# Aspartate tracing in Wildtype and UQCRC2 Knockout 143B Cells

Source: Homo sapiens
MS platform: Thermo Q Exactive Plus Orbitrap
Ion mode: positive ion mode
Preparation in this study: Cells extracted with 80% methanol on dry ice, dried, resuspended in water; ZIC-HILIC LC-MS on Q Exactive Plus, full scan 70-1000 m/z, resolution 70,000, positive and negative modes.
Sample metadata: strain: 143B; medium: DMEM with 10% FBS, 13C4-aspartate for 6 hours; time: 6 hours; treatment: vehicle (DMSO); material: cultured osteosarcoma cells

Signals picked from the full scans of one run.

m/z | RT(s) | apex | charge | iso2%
338.341 | 258 | 5.5e4 | - | -
194.154 | 258 | 5.3e4 | - | -
115.054 | 258 | 4.7e4 | - | -
284.294 | 258 | 4.1e4 | - | -
134.117 | 258 | 3.7e4 | - | -
848.512 | 258 | 3.6e4 | - | -
117.960 | 260 | 5.7e4 | - | -
172.156 | 260 | 4.1e4 | - | -
241.979 | 261 | 1.0e5 | - | -
186.185 | 261 | 8.3e4 | - | -
335.279 | 261 | 5.6e4 | - | -
121.101 | 261 | 5.0e4 | - | -
365.067 | 263 | 7.5e4 | - | -
131.070 | 263 | 6.6e4 | - | -
164.107 | 263 | 6.0e4 | - | -
300.944 | 263 | 5.6e4 | - | -
220.080 | 263 | 5.3e4 | - | -
242.175 | 263 | 5.0e4 | - | -
323.095 | 263 | 4.7e4 | - | -
89.073 | 263 | 4.7e4 | - | -
476.306 | 263 | 4.7e4 | - | -
215.102 | 263 | 4.5e4 | - | -
192.985 | 264 | 2.4e5 | - | -
103.956 | 264 | 1.5e5 | - | -
298.948 | 264 | 1.1e5 | - | -
138.091 | 264 | 8.9e4 | - | -
86.006 | 264 | 6.8e4 | - | -
787.602 | 264 | 6.3e4 | - | -
144.065 | 264 | 5.4e4 | - | -
488.394 | 264 | 5.3e4 | - | -
184.092 | 264 | 4.5e4 | - | -
178.122 | 265 | 1.9e5 | - | -
194.984 | 265 | 1.3e5 | - | -
429.028 | 265 | 1.1e5 | - | -
369.149 | 265 | 9.3e4 | - | -
79.045 | 265 | 8.7e4 | - | -
188.107 | 265 | 8.5e4 | - | -
420.331 | 265 | 7.8e4 | - | -
126.055 | 265 | 6.3e4 | - | -
182.009 | 265 | 6.1e4 | - | -
